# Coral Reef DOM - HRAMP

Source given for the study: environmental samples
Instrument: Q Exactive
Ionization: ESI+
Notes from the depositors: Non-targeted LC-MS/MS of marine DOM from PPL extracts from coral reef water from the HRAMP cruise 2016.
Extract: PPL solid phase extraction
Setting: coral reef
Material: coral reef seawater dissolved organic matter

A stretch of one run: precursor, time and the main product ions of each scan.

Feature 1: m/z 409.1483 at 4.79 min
msms = [(83.049,133),(95.049,116),(107.086,139),(157.101,132),(161.096,121),(173.096,141),(211.111,132),(227.108,115),(229.122,143),(241.123,152),(243.102,132),(253.123,192),(257.117,155),(267.139,114),(271.133,190),(281.119,132),(281.150,116),(283.132,127),(285.112,155),(299.128,264),(299.164,117),(313.142,132),(317.138,125),(327.122,260),(327.159,199),(331.120,120),(331.151,118),(345.133,352),(345.170,134),(355.154,172),(363.142,236),(373.125,310),(373.171,186),(391.134,418),(391.178,220),(409.146,999)]

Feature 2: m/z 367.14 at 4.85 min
msms = [(107.086,120),(145.101,129),(157.101,139),(161.096,122),(171.117,131),(175.112,126),(185.096,120),(187.112,154),(189.091,130),(201.091,125),(211.112,128),(215.107,190),(229.122,222),(239.106,131),(241.122,133),(243.101,162),(243.137,153),(257.117,280),(257.154,143),(259.131,144),(261.111,145),(271.132,127),(275.128,192),(285.111,212),(285.148,200),(289.141,123),(303.122,386),(303.159,239),(305.137,120),(313.143,144),(321.134,225),(331.117,235),(331.154,274),(349.128,415),(349.166,241),(367.136,999)]

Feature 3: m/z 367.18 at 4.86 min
msms = [(95.049,288),(107.086,288),(109.065,353),(145.101,361),(157.101,341),(159.081,287),(171.117,458),(173.096,293),(175.112,318),(187.111,373),(201.091,336),(211.112,311),(213.127,339),(215.106,438),(217.122,277),(229.122,498),(231.138,320),(239.107,328),(241.122,309),(243.102,348),(243.138,362),(257.116,636),(257.153,334),(259.133,327),(261.111,443),(275.127,522),(285.112,531),(285.148,465),(303.122,813),(303.158,597),(313.143,325),(321.133,638),(331.117,605),(331.154,581),(349.128,999),(349.165,635)]

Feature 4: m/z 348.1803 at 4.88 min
msms = [(103.039,31),(119.085,34),(146.096,140),(158.097,64),(171.116,33),(172.112,104),(186.128,71),(187.136,282),(188.143,79),(189.090,32),(200.143,402),(202.159,47),(207.102,33),(212.143,39),(214.159,102),(221.117,35),(226.159,41),(244.169,53),(249.112,53),(253.107,32),(258.150,51),(267.123,57),(271.153,52),(272.200,228),(285.133,46),(286.181,69),(295.117,91),(295.153,30),(302.141,32),(302.210,165),(304.190,999),(313.128,98),(316.118,34),(330.136,55),(330.171,121),(348.180,688)]

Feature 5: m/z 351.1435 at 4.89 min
msms = [(95.049,95),(131.085,94),(133.101,116),(143.086,98),(145.101,95),(147.081,96),(157.101,125),(161.096,119),(171.117,124),(173.096,120),(173.133,107),(185.096,142),(187.112,99),(195.117,97),(199.111,135),(203.106,113),(213.127,149),(217.122,132),(227.107,138),(231.137,115),(241.123,199),(243.137,104),(245.116,143),(259.132,200),(269.118,169),(269.150,109),(277.143,95),(287.127,292),(287.164,135),(289.141,105),(305.138,183),(315.122,197),(315.159,141),(333.133,425),(333.170,184),(351.142,999)]

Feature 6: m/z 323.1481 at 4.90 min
msms = [(119.086,122),(133.101,125),(135.080,108),(143.085,130),(145.101,155),(149.096,111),(157.101,146),(159.080,108),(159.117,150),(161.096,148),(171.116,183),(173.096,141),(175.111,114),(185.096,130),(187.112,143),(189.091,113),(199.112,192),(201.091,113),(203.106,191),(213.128,130),(215.107,112),(217.122,217),(231.102,202),(231.137,202),(241.123,145),(245.117,132),(259.094,126),(259.133,347),(259.171,116),(277.144,210),(287.127,206),(287.163,146),(305.101,165),(305.139,446),(305.175,137),(323.148,999)]

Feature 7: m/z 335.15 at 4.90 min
msms = [(143.085,92),(145.101,121),(157.101,115),(159.081,91),(159.117,94),(161.096,100),(169.101,117),(171.117,149),(173.096,130),(173.132,91),(175.112,108),(183.117,138),(185.097,96),(185.133,116),(187.111,138),(197.133,103),(199.111,103),(201.127,108),(211.112,125),(215.107,123),(217.123,94),(225.127,147),(229.122,193),(243.138,286),(253.121,107),(257.115,115),(271.132,287),(275.128,136),(289.144,240),(299.127,168),(299.164,123),(303.135,110),(317.101,134),(317.139,373),(317.176,193),(335.148,999)]

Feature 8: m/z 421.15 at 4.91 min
msms = [(83.049,76),(95.049,79),(105.070,85),(107.086,77),(109.065,92),(147.080,75),(161.096,89),(163.075,86),(169.101,78),(173.096,79),(195.117,76),(199.112,90),(215.107,80),(225.127,83),(227.106,99),(231.120,77),(239.106,81),(255.138,94),(269.153,86),(297.148,87),(311.127,115),(311.164,92),(329.138,90),(339.121,86),(339.159,140),(343.155,81),(357.133,169),(357.172,157),(359.186,82),(367.153,80),(375.144,164),(385.127,83),(385.168,179),(403.131,263),(403.185,244),(421.147,999)]

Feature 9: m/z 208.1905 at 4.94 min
msms = [(84.960,999),(102.970,145),(120.981,30),(125.986,210),(143.997,286),(148.075,35),(149.060,52),(162.008,25),(184.969,23),(190.087,29)]

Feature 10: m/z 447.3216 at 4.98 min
msms = [(79.054,40),(81.070,33),(93.070,49),(95.049,44),(95.085,45),(105.070,48),(107.049,54),(107.086,119),(109.065,43),(121.064,38),(121.101,37),(123.080,53),(131.085,38),(135.080,36),(137.059,40),(138.128,762),(145.065,145),(151.075,78),(155.154,68),(157.101,34),(159.081,84),(159.117,108),(166.159,36),(173.095,32),(173.131,32),(181.134,63),(183.116,35),(201.127,236),(212.164,67),(305.222,277),(355.275,703),(373.285,450),(379.260,79),(429.151,48),(429.311,999),(447.320,582)]

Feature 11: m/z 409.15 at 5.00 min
msms = [(95.049,134),(105.070,143),(109.065,140),(147.081,140),(159.080,128),(173.096,145),(183.117,133),(185.096,127),(213.127,135),(215.106,132),(225.128,166),(229.122,158),(239.108,149),(255.139,147),(257.117,216),(271.132,216),(281.150,127),(285.114,153),(285.143,133),(299.127,342),(299.163,128),(303.152,128),(313.106,126),(313.143,144),(317.140,160),(327.122,258),(327.160,272),(345.133,300),(345.171,189),(355.155,166),(363.142,240),(373.123,220),(373.168,245),(391.131,370),(391.183,290),(409.145,999)]

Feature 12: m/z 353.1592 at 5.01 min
msms = [(109.065,107),(119.085,99),(135.080,89),(145.102,98),(157.101,94),(159.117,106),(171.117,101),(173.096,111),(175.112,90),(187.112,140),(191.107,89),(201.091,134),(201.127,117),(203.107,102),(215.107,156),(217.122,95),(225.128,97),(229.122,190),(243.101,111),(243.138,192),(247.095,90),(247.132,110),(257.117,135),(261.112,125),(271.132,249),(275.127,119),(289.107,148),(289.143,290),(299.127,114),(307.117,100),(307.154,146),(317.101,98),(317.138,293),(335.111,149),(335.149,328),(353.158,999)]

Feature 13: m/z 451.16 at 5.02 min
msms = [(93.070,352),(105.070,377),(107.086,397),(109.065,377),(119.085,351),(120.081,999),(123.080,336),(135.081,363),(145.101,418),(163.075,317),(173.096,420),(187.143,619),(213.127,352),(227.107,338),(237.124,566),(295.131,371),(297.148,312),(313.143,471),(323.127,345),(327.158,360),(341.137,579),(355.153,333),(369.130,499),(369.173,591),(373.165,327),(387.138,636),(387.181,451),(389.159,324),(397.166,392),(405.155,313),(415.181,612),(415.296,376),(433.139,874),(433.202,550),(433.307,969),(447.345,534)]

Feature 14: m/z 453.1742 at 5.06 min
msms = [(83.049,134),(91.054,122),(93.070,152),(95.049,166),(107.085,124),(109.065,219),(119.086,165),(121.101,132),(123.080,144),(135.081,156),(163.076,127),(173.096,173),(175.111,123),(193.086,132),(215.107,157),(227.107,155),(255.137,164),(269.117,140),(283.132,211),(297.147,133),(301.143,127),(311.127,195),(325.143,172),(329.138,138),(343.153,222),(353.138,215),(357.135,124),(371.148,298),(389.162,264),(399.142,166),(407.169,172),(417.152,259),(418.154,146),(435.161,422),(447.345,245),(453.168,999)]

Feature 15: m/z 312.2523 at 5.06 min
msms = [(109.101,21),(138.128,38),(142.123,34),(168.138,191),(186.149,999),(187.112,32),(205.122,21),(266.137,27),(276.232,536),(277.108,20),(294.134,69),(294.242,459),(312.252,241)]

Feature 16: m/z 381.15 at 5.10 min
msms = [(95.086,125),(119.086,121),(145.101,130),(157.101,153),(161.096,141),(171.117,130),(173.096,181),(187.111,117),(189.091,133),(201.091,126),(203.107,123),(211.112,150),(213.128,119),(215.107,165),(217.122,127),(225.127,132),(229.123,210),(239.107,119),(243.138,170),(253.123,130),(257.117,183),(271.132,261),(275.127,158),(289.143,211),(299.127,239),(299.164,167),(303.122,147),(317.138,361),(317.175,142),(327.159,122),(335.149,203),(345.133,254),(345.170,143),(363.144,427),(363.181,177),(381.151,999)]

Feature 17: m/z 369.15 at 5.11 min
msms = [(109.065,289),(119.086,301),(133.101,273),(145.101,313),(157.102,278),(159.117,257),(161.096,323),(171.117,345),(173.096,299),(175.112,315),(187.112,305),(189.091,272),(199.112,281),(203.107,321),(217.122,458),(227.108,302),(229.122,263),(231.103,294),(231.138,312),(241.123,409),(245.117,451),(259.132,565),(269.116,259),(273.111,292),(277.142,322),(287.127,710),(287.163,286),(291.122,381),(305.137,802),(315.122,392),(315.158,257),(323.149,284),(333.133,740),(351.145,779),(351.184,260),(369.151,999)]

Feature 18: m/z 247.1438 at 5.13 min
msms = [(119.085,21),(124.087,203),(131.086,22),(145.100,26),(148.112,24),(157.101,24),(159.117,42),(173.096,25),(173.132,24),(174.091,130),(174.128,117),(176.107,34),(184.113,26),(187.112,36),(188.107,42),(200.094,41),(201.075,22),(201.125,37),(202.085,27),(202.123,999),(204.139,24),(212.107,75),(214.110,22),(218.105,34),(229.135,36),(230.118,297),(247.145,726)]

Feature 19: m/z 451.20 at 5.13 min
msms = [(83.049,374),(95.049,552),(95.085,391),(105.070,397),(107.086,555),(109.065,416),(119.085,409),(123.080,449),(135.080,434),(159.080,406),(185.096,401),(199.111,414),(217.122,369),(225.127,418),(253.122,440),(267.138,406),(313.143,476),(323.128,476),(327.122,411),(327.159,468),(341.139,522),(351.159,532),(369.129,597),(369.173,690),(373.127,370),(387.137,629),(387.182,493),(389.157,366),(397.126,390),(397.164,404),(405.155,508),(415.137,482),(415.178,524),(433.147,999),(433.197,968),(447.346,540)]

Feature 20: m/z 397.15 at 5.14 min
msms = [(95.049,273),(109.065,275),(119.086,296),(133.101,257),(149.096,291),(157.101,329),(161.096,294),(173.096,283),(189.091,262),(199.112,261),(201.090,268),(229.122,335),(231.101,250),(241.123,325),(243.138,310),(245.117,254),(259.097,250),(259.132,321),(269.152,254),(271.133,245),(273.112,382),(273.148,283),(287.127,435),(287.163,251),(305.138,257),(315.122,510),(315.159,559),(333.132,635),(333.170,387),(343.155,338),(351.144,461),(361.127,560),(361.165,572),(379.133,694),(379.182,476),(397.144,999)]

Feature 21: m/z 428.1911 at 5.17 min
msms = [(107.085,141),(161.096,137),(231.102,160),(241.121,157),(243.139,138),(255.138,161),(269.117,156),(273.112,169),(283.132,206),(287.127,188),(301.106,198),(301.143,325),(305.138,143),(311.127,209),(315.122,188),(319.117,143),(319.154,218),(329.138,482),(329.175,185),(333.133,223),(347.112,173),(347.149,626),(347.186,138),(351.144,199),(357.133,292),(357.173,195),(365.122,153),(365.160,320),(375.105,136),(375.144,744),(375.182,245),(387.141,142),(393.115,217),(393.155,999),(411.166,415),(428.192,158)]

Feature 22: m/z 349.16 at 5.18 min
msms = [(95.085,110),(119.085,113),(143.086,123),(157.101,128),(159.117,137),(171.117,153),(173.096,114),(183.117,120),(185.096,109),(185.132,138),(187.112,133),(197.132,158),(199.111,125),(211.111,143),(213.127,112),(215.106,163),(225.127,194),(227.107,108),(229.123,219),(239.108,116),(239.144,152),(243.102,139),(243.138,181),(257.117,188),(257.154,161),(267.138,156),(271.133,125),(285.112,216),(285.148,294),(303.122,194),(303.159,269),(305.136,110),(313.143,288),(331.117,294),(331.154,394),(349.164,999)]

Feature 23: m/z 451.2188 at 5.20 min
msms = [(83.049,29),(109.065,39),(119.086,38),(161.096,37),(173.096,34),(197.132,30),(227.107,33),(229.135,240),(239.106,29),(256.144,56),(267.139,29),(279.136,29),(295.133,34),(313.142,35),(323.164,37),(327.162,36),(341.138,41),(341.176,29),(345.181,426),(351.158,41),(363.192,310),(369.132,58),(369.171,32),(371.149,29),(372.192,172),(387.138,55),(387.189,42),(389.159,45),(390.202,102),(405.154,34),(415.133,31),(415.181,51),(433.138,85),(433.199,49),(434.192,999),(447.347,35)]

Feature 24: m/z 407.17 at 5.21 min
msms = [(109.065,67),(121.065,70),(131.086,62),(159.080,70),(161.096,67),(183.117,71),(185.096,64),(195.117,62),(197.096,67),(197.133,65),(199.112,73),(211.112,64),(215.107,63),(227.107,84),(229.122,62),(241.121,89),(255.138,102),(269.117,72),(269.153,62),(283.132,110),(297.148,102),(301.142,76),(315.159,64),(325.143,128),(329.138,104),(343.117,67),(343.154,193),(345.169,72),(353.136,76),(361.128,81),(361.166,98),(371.150,195),(375.143,63),(389.120,78),(389.158,314),(407.169,999)]

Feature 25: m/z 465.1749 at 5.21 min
msms = [(83.049,126),(95.086,100),(105.070,107),(107.086,128),(109.065,115),(119.085,119),(121.065,112),(135.080,141),(145.101,130),(147.080,135),(159.081,120),(159.116,108),(161.096,140),(173.097,106),(177.092,102),(187.112,120),(189.091,131),(201.091,100),(241.123,106),(253.123,139),(269.117,112),(269.153,118),(295.132,119),(337.142,129),(341.140,104),(355.155,102),(359.149,109),(369.171,115),(383.150,161),(383.187,150),(401.159,310),(429.147,179),(447.158,300),(447.210,116),(447.347,158),(465.169,999)]

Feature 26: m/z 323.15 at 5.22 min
msms = [(83.049,87),(105.070,88),(107.085,98),(119.085,118),(143.085,108),(145.101,97),(147.081,91),(147.117,93),(157.101,146),(159.117,121),(171.117,150),(173.096,138),(175.112,105),(185.096,98),(187.112,99),(189.091,103),(189.128,108),(199.111,97),(203.107,121),(213.127,142),(215.107,86),(217.123,192),(231.101,130),(231.138,172),(241.122,140),(245.117,147),(259.133,296),(259.169,89),(263.128,95),(277.107,98),(277.143,192),(287.127,209),(287.163,178),(305.138,302),(305.174,160),(323.147,999)]

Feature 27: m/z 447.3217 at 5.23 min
msms = [(81.070,39),(86.097,33),(93.070,61),(95.049,37),(95.085,48),(105.070,40),(107.086,85),(109.065,53),(110.096,35),(119.085,33),(121.101,42),(123.080,57),(131.086,35),(138.128,967),(141.066,42),(145.065,69),(145.101,32),(151.076,80),(155.154,64),(157.101,32),(159.080,46),(159.117,69),(181.134,53),(201.127,121),(212.165,71),(288.133,47),(305.222,513),(323.233,33),(355.275,335),(373.285,802),(379.259,225),(383.186,37),(429.153,40),(429.196,36),(429.311,370),(447.322,999)]

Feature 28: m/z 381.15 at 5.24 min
msms = [(119.085,134),(135.080,128),(145.101,126),(157.101,187),(159.117,133),(161.096,139),(171.117,145),(173.096,150),(187.112,147),(201.091,136),(203.107,142),(211.112,143),(213.128,151),(215.107,173),(217.121,133),(227.143,131),(229.123,190),(243.138,193),(253.123,136),(257.117,211),(271.133,263),(275.127,172),(285.112,126),(289.143,182),(299.127,263),(299.164,202),(303.122,154),(317.138,427),(317.175,164),(327.159,132),(335.148,184),(345.134,312),(345.170,223),(363.144,452),(363.180,211),(381.151,999)]

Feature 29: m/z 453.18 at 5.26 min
msms = [(81.070,429),(83.049,512),(93.070,455),(95.049,580),(105.070,437),(107.085,554),(109.065,499),(119.086,586),(121.101,436),(135.080,420),(147.081,440),(149.096,436),(157.101,424),(191.107,440),(199.112,428),(211.112,464),(225.127,411),(267.138,417),(283.132,570),(297.148,501),(311.126,426),(325.143,673),(329.138,806),(343.154,666),(353.138,584),(371.149,755),(389.158,852),(399.143,458),(399.182,415),(407.171,571),(417.149,911),(418.153,427),(421.148,432),(435.158,999),(435.210,440),(447.347,806)]

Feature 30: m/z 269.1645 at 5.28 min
msms = [(105.070,298),(122.096,63),(148.075,113),(252.138,999)]

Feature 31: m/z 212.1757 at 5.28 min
msms = [(152.144,354),(170.154,999),(212.176,892)]

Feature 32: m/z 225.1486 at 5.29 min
msms = [(81.070,49),(83.086,34),(85.029,989),(93.070,30),(95.049,36),(95.086,54),(99.044,105),(105.070,27),(107.086,114),(109.065,57),(109.101,66),(119.086,39),(121.101,107),(123.081,101),(123.117,633),(124.076,46),(125.096,68),(133.101,36),(135.116,26),(137.096,32),(139.112,53),(147.117,27),(149.096,80),(151.076,108),(161.096,31),(161.133,24),(165.091,36),(165.127,36),(167.107,102),(179.107,64),(182.117,43),(183.138,49),(189.128,27),(207.102,47),(207.138,999),(225.149,292)]

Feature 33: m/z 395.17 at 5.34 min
msms = [(119.086,130),(123.080,130),(145.101,140),(157.101,155),(159.117,129),(171.117,123),(187.112,129),(201.091,136),(203.107,129),(211.113,132),(215.107,167),(225.128,128),(229.122,140),(243.103,127),(243.139,194),(253.122,141),(257.117,185),(257.154,168),(267.138,143),(271.133,190),(285.148,280),(289.143,126),(295.132,127),(299.127,123),(303.123,163),(303.159,144),(313.143,310),(317.138,181),(331.154,428),(335.149,143),(341.139,185),(349.164,168),(359.149,383),(377.120,127),(377.160,438),(395.168,999)]

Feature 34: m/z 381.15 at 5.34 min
msms = [(83.049,118),(107.085,120),(119.086,148),(133.101,140),(145.101,148),(159.081,121),(161.096,155),(171.117,139),(175.112,130),(185.132,128),(187.111,150),(189.091,124),(215.107,162),(229.123,217),(243.139,185),(255.139,118),(257.117,185),(257.154,150),(271.133,249),(273.148,135),(275.127,138),(285.112,129),(289.143,187),(299.127,285),(299.163,179),(303.122,159),(317.138,371),(317.174,188),(327.122,117),(327.159,143),(335.149,225),(345.133,276),(345.170,228),(363.144,424),(363.181,234),(381.152,999)]

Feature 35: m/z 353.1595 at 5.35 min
msms = [(105.070,129),(107.086,156),(109.065,129),(119.085,149),(145.101,162),(157.102,158),(159.117,135),(171.117,145),(173.097,156),(173.133,133),(175.112,145),(177.091,129),(187.112,148),(201.091,132),(201.128,199),(203.106,139),(205.122,158),(215.107,160),(225.128,134),(229.123,268),(233.118,132),(243.101,168),(243.138,292),(247.133,196),(257.117,195),(261.112,158),(261.147,177),(271.132,335),(275.127,169),(289.143,468),(293.138,146),(299.127,198),(307.153,225),(317.138,419),(335.148,605),(353.157,999)]

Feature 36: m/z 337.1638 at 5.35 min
msms = [(105.070,79),(107.086,75),(109.065,77),(131.086,78),(133.101,78),(135.081,79),(145.101,84),(149.096,73),(157.101,124),(159.117,87),(161.096,92),(171.117,127),(173.096,87),(175.111,81),(185.097,82),(185.132,84),(187.112,91),(199.113,112),(203.107,97),(213.127,127),(217.123,119),(227.143,90),(231.102,97),(231.138,123),(241.122,77),(245.154,120),(255.138,98),(259.133,116),(273.112,132),(273.148,180),(291.122,142),(291.159,142),(301.143,180),(319.117,176),(319.154,291),(337.163,999)]

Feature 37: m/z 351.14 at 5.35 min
msms = [(109.065,102),(119.086,111),(133.101,104),(135.080,102),(145.101,128),(157.101,147),(159.117,131),(161.096,112),(171.117,136),(185.096,102),(185.132,125),(199.112,139),(201.128,110),(213.128,140),(217.123,145),(227.107,123),(227.142,122),(241.122,191),(243.139,126),(245.117,155),(245.153,110),(259.133,212),(269.120,125),(269.153,143),(273.112,114),(273.146,104),(283.154,199),(287.127,275),(287.163,188),(297.147,103),(305.138,229),(315.122,204),(315.158,220),(333.132,357),(333.170,273),(351.142,999)]

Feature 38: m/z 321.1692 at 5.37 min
msms = [(93.070,118),(107.086,129),(109.065,134),(119.085,150),(121.101,283),(131.086,119),(133.101,119),(143.086,128),(145.101,175),(151.076,121),(157.101,165),(159.117,181),(171.117,183),(173.096,170),(173.132,142),(175.112,176),(183.117,142),(185.133,118),(187.112,162),(197.132,138),(201.128,158),(215.107,204),(215.143,190),(229.123,219),(229.158,147),(239.143,133),(243.138,217),(257.117,180),(257.153,431),(261.148,124),(275.128,199),(275.164,309),(285.148,254),(303.123,276),(303.159,521),(321.169,999)]

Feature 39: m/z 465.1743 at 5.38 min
msms = [(93.070,365),(95.049,458),(95.086,327),(105.070,325),(107.085,523),(109.065,485),(119.086,323),(123.080,475),(135.080,337),(145.101,355),(147.081,378),(151.075,387),(159.080,408),(173.096,378),(177.091,328),(185.096,340),(191.106,321),(203.106,431),(215.107,318),(237.127,419),(281.154,372),(309.149,375),(313.143,341),(327.159,339),(337.143,419),(355.155,493),(359.149,337),(383.147,430),(383.187,391),(401.156,784),(403.173,385),(411.140,414),(429.149,410),(429.195,470),(447.159,999),(447.347,614)]

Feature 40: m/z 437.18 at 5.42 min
msms = [(95.049,120),(105.070,117),(107.085,114),(135.080,134),(149.096,119),(157.101,122),(163.075,99),(171.117,101),(183.117,124),(199.112,100),(215.107,125),(225.128,127),(229.121,133),(241.122,100),(253.122,121),(267.138,118),(271.133,125),(285.148,120),(295.133,107),(299.127,126),(309.147,154),(313.143,132),(327.123,102),(327.158,168),(337.143,129),(341.138,107),(345.171,102),(355.153,194),(355.190,102),(373.127,117),(373.165,332),(375.179,110),(383.146,149),(401.157,291),(419.170,316),(437.177,999)]
